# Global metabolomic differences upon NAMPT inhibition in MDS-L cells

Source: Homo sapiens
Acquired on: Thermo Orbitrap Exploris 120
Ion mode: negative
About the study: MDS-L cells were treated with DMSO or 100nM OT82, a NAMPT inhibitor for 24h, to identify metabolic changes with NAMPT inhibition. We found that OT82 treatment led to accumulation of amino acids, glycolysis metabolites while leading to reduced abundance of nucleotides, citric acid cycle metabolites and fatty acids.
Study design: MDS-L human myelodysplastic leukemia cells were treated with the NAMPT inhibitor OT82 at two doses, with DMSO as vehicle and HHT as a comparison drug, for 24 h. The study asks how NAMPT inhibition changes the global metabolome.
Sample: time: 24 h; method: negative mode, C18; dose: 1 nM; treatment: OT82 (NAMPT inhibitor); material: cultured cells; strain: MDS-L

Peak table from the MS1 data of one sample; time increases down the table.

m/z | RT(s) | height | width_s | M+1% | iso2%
238.994 | 51 | 1.7e5 | 10 | - | -
500.977 | 51 | 1.6e5 | 5 | - | -
628.966 | 51 | 9.6e4 | 2 | - | -
399.980 | 51 | 8.6e4 | 3 | - | -
633.955 | 51 | 8.0e4 | 1 | - | -
658.955 | 52 | 2.8e5 | 3 | - | -
630.960 | 52 | 2.8e5 | 7 | 31 | -
576.952 | 52 | 2.7e5 | 7 | - | -
142.975 | 52 | 2.0e5 | 5 | - | -
374.969 | 52 | 1.4e5 | 4 | - | -
606.941 | 52 | 1.0e5 | 2 | - | -
198.976 | 52 | 9.4e4 | 2 | - | -
426.961 | 52 | 3.4e5 | 2 | - | -
494.949 | 52 | 2.1e5 | 2 | - | -
185.043 | 52 | 1.9e5 | 8 | - | -
278.987 | 52 | 1.9e5 | 8 | - | -
158.989 | 52 | 1.1e5 | 2 | - | -
648.926 | 52 | 9.3e4 | 1 | - | -
700.939 | 52 | 8.3e4 | 2 | - | -
638.947 | 52 | 8.0e4 | 2 | - | -
614.928 | 52 | 7.4e4 | 2 | - | -
462.938 | 52 | 7.2e4 | 2 | - | -
736.924 | 52 | 6.4e4 | 2 | - | -
122.025 | 52 | 5.6e4 | 2 | - | -
376.964 | 52 | 4.8e4 | 2 | - | -
361.993 | 52 | 4.7e4 | 2 | - | -
368.977 | 52 | 3.6e5 | 3 | - | -
450.980 | 52 | 3.1e5 | 4 | 14 | -
344.958 | 52 | 2.5e5 | 3 | - | -
518.967 | 52 | 2.0e5 | 2 | - | -
548.957 | 52 | 1.8e5 | 2 | - | -
346.974 | 52 | 1.4e5 | 8 | - | -
696.932 | 52 | 1.4e5 | 2 | - | -
121.030 | 52 | 1.2e5 | 9 | - | -
466.954 | 52 | 1.1e5 | 3 | - | -
171.028 | 52 | 1.0e5 | 2 | - | -
382.956 | 52 | 9.7e4 | 6 | - | -
616.945 | 52 | 9.4e4 | 3 | - | -
534.941 | 52 | 9.3e4 | 3 | - | -
566.923 | 52 | 9.0e4 | 2 | - | -
196.983 | 52 | 8.1e4 | 4 | - | -
654.922 | 52 | 6.6e4 | 2 | - | -
442.935 | 52 | 6.5e4 | 1 | - | -
480.933 | 52 | 5.9e4 | 2 | - | -
314.969 | 53 | 3.7e5 | 4 | - | -
386.943 | 53 | 1.9e5 | 5 | - | -
320.971 | 53 | 1.5e5 | 3 | - | -
436.964 | 53 | 1.4e5 | 3 | - | -
412.946 | 53 | 1.4e5 | 3 | - | -
298.932 | 53 | 1.3e5 | 5 | - | -
173.104 | 53 | 1.3e5 | 6 | - | -
516.952 | 53 | 1.1e5 | 2 | - | -
104.954 | 53 | 9.4e4 | 5 | - | -
508.939 | 53 | 8.9e4 | 2 | - | -
247.985 | 53 | 8.7e4 | 4 | - | -
536.933 | 53 | 8.3e4 | 2 | - | -
452.938 | 53 | 7.4e4 | 3 | - | -
590.942 | 53 | 7.2e4 | 2 | - | -
124.040 | 53 | 7.2e4 | 21 | - | -
134.035 | 53 | 6.3e4 | 34 | - | -
586.955 | 53 | 5.7e4 | 2 | - | -
556.944 | 53 | 5.1e4 | 2 | - | -
284.916 | 53 | 5.0e4 | 4 | - | -
398.981 | 53 | 4.7e4 | 6 | - | -
135.043 | 53 | 4.6e4 | 2 | - | -
532.926 | 53 | 4.5e4 | 2 | - | -
264.971 | 53 | 4.3e4 | 2 | - | -
574.910 | 53 | 4.2e4 | 1 | - | -
448.922 | 53 | 4.1e4 | 2 | - | -
168.067 | 53 | 3.1e4 | 3 | - | -
286.974 | 53 | 3.2e5 | 4 | - | -
262.955 | 53 | 2.5e5 | 4 | - | -
426.935 | 53 | 6.3e4 | 3 | - | -
388.959 | 53 | 5.0e4 | 2 | - | -
568.921 | 53 | 4.7e4 | 1 | - | -
370.935 | 53 | 4.5e4 | 2 | - | -
474.941 | 53 | 4.4e4 | 3 | - | -
524.912 | 53 | 3.7e4 | 2 | - | -
232.966 | 53 | 3.6e5 | 5 | - | -
402.974 | 53 | 1.1e5 | 2 | - | -
384.951 | 53 | 1.0e5 | 3 | - | -
306.956 | 53 | 7.3e4 | 4 | - | -
402.917 | 53 | 6.5e4 | 3 | - | -
218.950 | 53 | 5.5e4 | 5 | - | -
518.910 | 53 | 3.6e4 | 4 | - | -
510.897 | 53 | 3.2e4 | 2 | - | -
330.943 | 53 | 1.1e5 | 4 | - | -
344.932 | 53 | 6.7e4 | 4 | - | -
152.978 | 53 | 4.8e4 | 6 | - | -
392.938 | 53 | 4.8e4 | 3 | - | -
340.945 | 53 | 3.5e4 | 3 | - | -
542.928 | 53 | 3.5e4 | 1 | - | -
436.907 | 53 | 3.0e4 | 2 | - | -
254.926 | 53 | 3.0e4 | 4 | - | -
249.985 | 53 | 2.9e4 | 54 | - | -
416.089 | 53 | 2.8e4 | 2 | - | -
460.925 | 53 | 2.8e4 | 3 | - | -
304.940 | 54 | 1.6e5 | 5 | - | -
222.937 | 54 | 1.5e5 | 6 | - | -
352.945 | 54 | 1.2e5 | 4 | - | -
